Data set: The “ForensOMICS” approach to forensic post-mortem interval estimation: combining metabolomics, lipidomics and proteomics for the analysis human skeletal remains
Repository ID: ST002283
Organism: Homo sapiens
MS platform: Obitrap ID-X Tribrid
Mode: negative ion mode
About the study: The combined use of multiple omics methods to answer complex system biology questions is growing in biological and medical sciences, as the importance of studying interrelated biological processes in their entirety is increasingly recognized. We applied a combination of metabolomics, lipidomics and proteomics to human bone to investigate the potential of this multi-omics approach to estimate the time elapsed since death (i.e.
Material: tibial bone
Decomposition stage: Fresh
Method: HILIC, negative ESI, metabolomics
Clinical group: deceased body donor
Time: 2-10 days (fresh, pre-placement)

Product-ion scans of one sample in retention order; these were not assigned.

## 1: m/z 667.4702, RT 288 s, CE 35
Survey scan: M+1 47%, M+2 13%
**20-100%** 173.403
**5-20%** 122.530 / 79.130 / 272.461 / 469.556 / 351.418 / 131.445 / 127.612 / 79.376 / 93.736 / 138.354 / 159.676

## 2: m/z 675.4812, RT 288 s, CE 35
**20-100%** 347.997 / 336.153 / 105.036 / 176.166 / 228.174 / 216.276

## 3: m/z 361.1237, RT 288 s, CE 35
**20-100%** 61.988
**5-20%** 351.028 / 136.050 / 262.283 / 293.821 / 156.833 / 145.027 / 194.165 / 221.154 / 147.050 / 105.043

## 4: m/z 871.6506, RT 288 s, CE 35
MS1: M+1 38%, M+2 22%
**20-100%** 811.630
**5-20%** 168.042 / 843.215 / 405.128 / 756.266 / 176.129 / 627.026 / 136.093 / 177.042

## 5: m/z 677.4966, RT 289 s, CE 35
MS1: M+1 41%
**20-100%** 255.734 / 461.078 / 327.188 / 260.028 / 139.946 / 184.948 / 162.056

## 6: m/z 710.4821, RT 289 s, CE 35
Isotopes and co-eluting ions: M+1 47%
**20-100%** 509.886 / 486.750 / 213.834 / 140.173 / 408.128 / 161.941 / 85.077 / 357.065 / 158.983

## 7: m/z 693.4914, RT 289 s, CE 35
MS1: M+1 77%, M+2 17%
**20-100%** 173.410 / 173.401
**5-20%** 634.544 / 180.054 / 126.158 / 159.506 / 121.436 / 162.398 / 152.694

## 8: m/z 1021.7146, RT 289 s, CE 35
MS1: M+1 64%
**20-100%** 889.462 / 699.104 / 736.699 / 443.668 / 496.715 / 222.228 / 467.724 / 192.848 / 104.944 / 111.019

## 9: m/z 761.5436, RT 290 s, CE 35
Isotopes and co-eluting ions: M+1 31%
**20-100%** 701.521 / 761.548 / 168.042
**5-20%** 227.268 / 425.005 / 141.116 / 97.855 / 94.037

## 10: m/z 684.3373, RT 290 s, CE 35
**20-100%** 112.985 / 506.320 / 378.188 / 194.772 / 127.000 / 436.671 / 86.115

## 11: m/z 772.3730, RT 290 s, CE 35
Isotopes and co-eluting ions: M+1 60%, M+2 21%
**20-100%** 158.974 / 594.380 / 100.933 / 462.285 / 115.920 / 726.479 / 617.923 / 644.191 / 669.658 / 267.900 / 287.241 / 741.238 / 353.119 / 364.131 / 627.498
**5-20%** 161.896 / 179.787 / 293.994

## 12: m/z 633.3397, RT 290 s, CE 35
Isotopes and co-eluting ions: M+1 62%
**20-100%** 213.166 / 267.718 / 560.608 / 132.027 / 98.089

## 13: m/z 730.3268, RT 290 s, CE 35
**20-100%** 684.436 / 552.339 / 594.385 / 462.288 / 158.976 / 115.921 / 100.934 / 273.771 / 355.321 / 625.429
**5-20%** 104.911

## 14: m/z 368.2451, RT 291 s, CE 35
**20-100%** 324.092 / 296.097 / 224.076 / 199.045 / 183.050
**5-20%** 266.014 / 91.951 / 95.984 / 179.018 / 268.067 / 62.973 / 99.111 / 251.997 / 62.903

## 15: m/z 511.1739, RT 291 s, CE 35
**20-100%** 333.072 / 465.167 / 102.956 / 112.985 / 238.930 / 322.075
**5-20%** 315.061 / 281.035 / 124.834 / 176.048

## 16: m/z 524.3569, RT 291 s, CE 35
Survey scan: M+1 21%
**20-100%** 105.030 / 517.118 / 184.923 / 116.884 / 220.866 / 152.164 / 78.036

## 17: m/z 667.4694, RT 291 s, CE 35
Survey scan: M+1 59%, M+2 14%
**20-100%** 583.775 / 413.743 / 366.099 / 556.525 / 574.196 / 399.016 / 331.010 / 632.526 / 85.009 / 385.341 / 411.350 / 135.836

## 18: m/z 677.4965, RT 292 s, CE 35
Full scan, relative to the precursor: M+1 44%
**20-100%** 632.558 / 420.993 / 632.620 / 502.745 / 405.684

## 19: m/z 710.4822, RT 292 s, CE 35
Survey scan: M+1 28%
**20-100%** 112.985 / 392.911 / 229.007 / 172.949 / 130.824 / 438.249 / 174.203

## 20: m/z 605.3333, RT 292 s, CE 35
**20-100%** 100.933 / 158.974 / 115.920
**5-20%** 567.955 / 115.050 / 596.116 / 448.403 / 286.328

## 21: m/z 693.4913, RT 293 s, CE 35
**20-100%** 661.377 / 629.515 / 647.527 / 509.679 / 554.084 / 481.990 / 104.976 / 158.974 / 178.895 / 640.299 / 493.557 / 168.828 / 148.956 / 153.146 / 633.901

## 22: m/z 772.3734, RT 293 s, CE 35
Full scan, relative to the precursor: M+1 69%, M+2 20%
**20-100%** 100.933 / 158.974 / 595.384 / 750.463 / 439.873 / 379.146 / 476.843 / 189.159 / 343.951 / 287.110 / 242.137 / 192.043 / 197.924 / 115.920 / 142.027 / 122.015 / 104.920

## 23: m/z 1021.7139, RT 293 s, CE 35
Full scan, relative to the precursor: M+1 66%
**20-100%** 293.211 / 736.912 / 804.596 / 790.653 / 1010.513 / 456.409 / 437.402 / 163.065 / 805.378 / 299.951 / 158.957 / 278.197 / 162.019 / 134.155 / 173.180 / 144.100 / 162.010 / 104.925

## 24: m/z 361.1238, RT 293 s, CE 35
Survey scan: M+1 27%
**20-100%** 61.988 / 173.407 / 147.317 / 147.307
**5-20%** 147.297 / 147.290 / 147.326 / 147.335 / 87.857 / 96.537 / 145.343 / 120.644 / 168.736 / 75.838 / 244.369 / 190.101 / 139.121 / 110.664

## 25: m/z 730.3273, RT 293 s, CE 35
**20-100%** 684.435 / 552.338 / 594.387 / 462.288 / 100.934 / 158.975 / 115.921
**5-20%** 291.305 / 375.243 / 187.824 / 104.866 / 183.836 / 115.916

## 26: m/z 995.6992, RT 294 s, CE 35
**20-100%** 944.147 / 921.381 / 689.218 / 769.907 / 187.912 / 287.858 / 119.856 / 105.954 / 104.883 / 119.125 / 105.931 / 102.990

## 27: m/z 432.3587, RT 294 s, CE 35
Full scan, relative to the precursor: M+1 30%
**20-100%** 432.359
**5-20%** 149.060 / 99.929 / 74.003 / 118.009 / 216.764 / 237.898 / 307.299 / 247.842 / 134.002 / 320.121 / 163.201 / 66.092

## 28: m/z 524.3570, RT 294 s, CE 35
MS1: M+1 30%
**20-100%** 235.968 / 299.739 / 404.222 / 425.496

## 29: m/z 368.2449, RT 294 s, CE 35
**20-100%** 324.092 / 224.076 / 296.097 / 268.065
**5-20%** 199.044 / 183.050 / 284.899 / 252.783 / 366.092 / 182.977

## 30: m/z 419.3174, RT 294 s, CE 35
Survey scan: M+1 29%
**20-100%** 89.024 / 357.281 / 284.928 / 148.956 / 140.864 / 361.922 / 178.130

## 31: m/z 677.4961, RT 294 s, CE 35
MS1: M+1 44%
**20-100%** 576.082 / 105.003 / 457.117 / 101.007 / 193.165

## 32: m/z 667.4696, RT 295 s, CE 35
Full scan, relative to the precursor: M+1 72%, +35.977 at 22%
**20-100%** 274.948 / 424.513 / 394.059 / 220.861 / 544.945 / 232.761 / 137.086 / 111.962 / 316.034 / 150.051 / 197.101 / 129.010

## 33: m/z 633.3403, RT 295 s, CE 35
**20-100%** 272.255 / 340.020 / 162.884 / 252.216 / 427.800

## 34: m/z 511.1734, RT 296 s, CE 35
**20-100%** 333.072 / 465.168 / 102.956 / 238.931 / 315.060 / 337.766
**5-20%** 320.203 / 226.282

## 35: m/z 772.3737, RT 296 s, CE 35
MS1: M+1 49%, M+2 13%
**20-100%** 594.380 / 158.974 / 115.920 / 100.933 / 462.287 / 726.481 / 545.378 / 762.671 / 382.468 / 259.311 / 467.714 / 547.423 / 329.830 / 159.817 / 309.831
**5-20%** 147.088 / 119.068 / 126.071

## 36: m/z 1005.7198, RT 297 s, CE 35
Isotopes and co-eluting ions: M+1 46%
**20-100%** 798.048 / 596.188 / 437.876 / 626.690 / 705.689 / 798.343 / 312.803 / 207.200 / 127.017

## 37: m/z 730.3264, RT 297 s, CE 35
**20-100%** 684.436 / 462.287 / 594.386 / 552.339 / 100.934 / 158.976 / 115.921
**5-20%** 85.999 / 709.472 / 552.664 / 108.921 / 681.910 / 564.436 / 440.528 / 279.123 / 276.733 / 142.054

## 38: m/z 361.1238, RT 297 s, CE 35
**20-100%** 61.988
**5-20%** 104.969 / 315.301 / 288.252 / 93.944 / 122.894 / 128.068

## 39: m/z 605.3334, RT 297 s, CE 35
**20-100%** 100.933 / 158.975 / 115.920 / 532.942
**5-20%** 265.025 / 83.913 / 329.010 / 205.864 / 165.818 / 79.023 / 440.876

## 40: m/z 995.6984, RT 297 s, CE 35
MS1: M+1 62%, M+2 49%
**20-100%** 517.773 / 284.760 / 275.884 / 412.299 / 513.142 / 232.732 / 230.120 / 655.719 / 245.031 / 152.189 / 128.079 / 111.122

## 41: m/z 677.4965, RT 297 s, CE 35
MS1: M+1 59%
**20-100%** 143.838 / 305.007 / 521.006 / 126.860 / 306.704 / 111.983 / 334.044 / 346.078

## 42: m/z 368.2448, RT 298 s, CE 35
**20-100%** 324.091 / 224.076 / 296.097 / 199.044 / 268.065 / 183.049
**5-20%** 119.927 / 114.146 / 169.880 / 109.897 / 251.997

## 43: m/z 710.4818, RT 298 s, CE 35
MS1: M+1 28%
**20-100%** 127.844 / 140.855 / 181.954 / 108.133 / 145.052

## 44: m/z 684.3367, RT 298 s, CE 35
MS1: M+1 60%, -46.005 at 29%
**20-100%** 112.985 / 506.320 / 474.855 / 105.025 / 140.074 / 87.011 / 127.068 / 113.939

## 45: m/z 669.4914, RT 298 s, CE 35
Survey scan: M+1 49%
**20-100%** 82.964 / 178.984 / 417.992 / 517.199 / 400.780

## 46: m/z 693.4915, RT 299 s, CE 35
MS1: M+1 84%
**20-100%** 647.531 / 647.338 / 260.126 / 104.977 / 596.746

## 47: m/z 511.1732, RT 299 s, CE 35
**20-100%** 333.071 / 465.169 / 238.930 / 102.956 / 315.062 / 112.985
**5-20%** 306.916 / 158.060 / 170.090 / 86.952

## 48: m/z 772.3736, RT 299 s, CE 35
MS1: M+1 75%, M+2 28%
**20-100%** 158.974 / 594.381 / 462.284 / 100.933 / 726.479 / 115.920 / 252.944 / 241.240

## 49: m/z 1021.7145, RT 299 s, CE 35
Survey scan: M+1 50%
**20-100%** 587.569 / 478.788 / 810.878 / 391.984 / 321.743 / 229.088 / 227.752 / 110.127 / 132.167 / 131.835

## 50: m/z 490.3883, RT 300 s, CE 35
**20-100%** 490.387 / 205.074 / 380.753 / 358.073 / 313.756
**5-20%** 461.259 / 77.102

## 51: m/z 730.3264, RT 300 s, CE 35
**20-100%** 684.436 / 462.287 / 552.339 / 594.387 / 158.975 / 100.934 / 115.921
**5-20%** 684.377 / 605.868 / 396.807 / 182.066 / 319.844 / 656.903

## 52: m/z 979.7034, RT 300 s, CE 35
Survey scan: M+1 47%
**20-100%** 307.229 / 633.569 / 225.019 / 217.992 / 446.147 / 123.137 / 140.895 / 177.166 / 177.844 / 110.858 / 101.893

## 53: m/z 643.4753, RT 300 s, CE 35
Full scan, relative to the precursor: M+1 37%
**20-100%** 597.368 / 202.758 / 230.783 / 589.229

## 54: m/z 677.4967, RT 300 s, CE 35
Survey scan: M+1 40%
**20-100%** 493.976 / 521.283 / 498.569 / 102.926 / 162.847 / 646.407 / 316.000 / 156.053

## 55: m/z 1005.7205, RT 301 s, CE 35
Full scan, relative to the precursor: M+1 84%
**20-100%** 938.473 / 465.317 / 770.399 / 330.370 / 255.288 / 624.883 / 862.937 / 431.679 / 195.081 / 111.067

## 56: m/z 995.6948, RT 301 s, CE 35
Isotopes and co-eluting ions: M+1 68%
**20-100%** 497.907 / 840.873 / 241.126 / 436.672 / 287.851 / 261.071 / 146.095 / 101.883 / 126.916 / 104.011

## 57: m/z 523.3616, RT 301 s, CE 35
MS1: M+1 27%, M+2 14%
**20-100%** 112.985 / 100.878 / 316.349 / 330.402 / 297.088 / 99.897 / 297.206

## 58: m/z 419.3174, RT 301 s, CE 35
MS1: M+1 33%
**20-100%** 89.024 / 357.282 / 148.956 / 180.097 / 216.943 / 292.934 / 202.065 / 200.832

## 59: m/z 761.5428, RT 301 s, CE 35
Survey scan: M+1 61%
**20-100%** 701.521 / 168.042
**5-20%** 594.419 / 208.203 / 213.079 / 133.885 / 126.087 / 131.918 / 173.913 / 133.105 / 92.056 / 106.084
**0-5%** 84.111

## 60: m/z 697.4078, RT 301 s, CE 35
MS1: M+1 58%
**20-100%** 261.321 / 190.818 / 237.763 / 374.301 / 515.522 / 90.034 / 81.971 / 85.871

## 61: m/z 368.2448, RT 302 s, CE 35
**20-100%** 324.092 / 296.096 / 224.076 / 268.065
**5-20%** 199.044 / 144.076 / 183.050 / 182.029 / 220.017 / 76.972 / 66.897

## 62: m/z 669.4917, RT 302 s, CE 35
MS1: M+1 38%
**20-100%** 366.775 / 428.110 / 86.054 / 94.000 / 347.365 / 96.867 / 367.767 / 225.192 / 98.955

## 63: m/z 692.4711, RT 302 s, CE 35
**20-100%** 646.531 / 628.523 / 269.730 / 414.055
**5-20%** 568.112 / 169.863 / 203.970

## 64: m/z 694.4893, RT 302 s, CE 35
**20-100%** 521.573 / 301.743 / 462.892 / 449.915 / 105.078 / 622.041 / 391.872

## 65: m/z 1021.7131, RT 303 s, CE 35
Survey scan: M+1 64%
**20-100%** 640.136 / 293.211 / 799.280 / 256.262 / 497.818 / 164.881 / 138.111 / 183.237

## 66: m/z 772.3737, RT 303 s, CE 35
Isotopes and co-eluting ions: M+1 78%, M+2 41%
**20-100%** 594.380 / 158.974 / 100.933 / 726.476 / 462.284 / 115.920 / 333.202 / 310.754 / 209.068 / 189.043 / 140.045
**5-20%** 150.087

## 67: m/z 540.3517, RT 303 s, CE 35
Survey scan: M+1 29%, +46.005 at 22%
**20-100%** 502.032 / 343.135 / 472.490 / 153.170 / 88.909

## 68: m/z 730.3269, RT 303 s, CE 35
**20-100%** 552.338 / 684.436 / 462.288 / 594.386 / 158.976 / 100.934
**5-20%** 105.015 / 115.921 / 372.461 / 646.152 / 546.735 / 281.208

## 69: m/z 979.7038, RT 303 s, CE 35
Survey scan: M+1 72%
**20-100%** 607.798 / 947.002 / 926.986 / 362.363 / 290.172 / 104.961 / 173.170 / 302.816 / 125.957 / 103.996

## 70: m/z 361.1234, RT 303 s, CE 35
**20-100%** 61.988
**5-20%** 270.284 / 131.846 / 89.986 / 311.256 / 236.790 / 81.047

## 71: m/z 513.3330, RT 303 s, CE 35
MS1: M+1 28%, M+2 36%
**20-100%** 400.494 / 461.363 / 496.842 / 113.846 / 457.080 / 88.955 / 295.099 / 317.007 / 315.158 / 76.877

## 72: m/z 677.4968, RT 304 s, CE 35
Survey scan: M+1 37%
**20-100%** 456.997 / 391.079 / 273.248 / 611.887 / 305.230 / 452.025 / 129.826 / 127.996 / 105.091 / 82.999 / 115.107 / 105.110 / 90.875 / 89.886

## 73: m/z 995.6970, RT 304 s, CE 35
**20-100%** 463.103 / 524.034 / 338.088 / 826.844 / 249.237 / 454.098 / 161.913 / 115.148 / 112.898 / 127.879 / 117.878 / 98.974

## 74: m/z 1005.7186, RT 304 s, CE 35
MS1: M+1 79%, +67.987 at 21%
**20-100%** 599.875 / 720.130 / 506.608 / 228.903 / 140.994 / 183.917 / 109.026 / 112.015 / 103.950
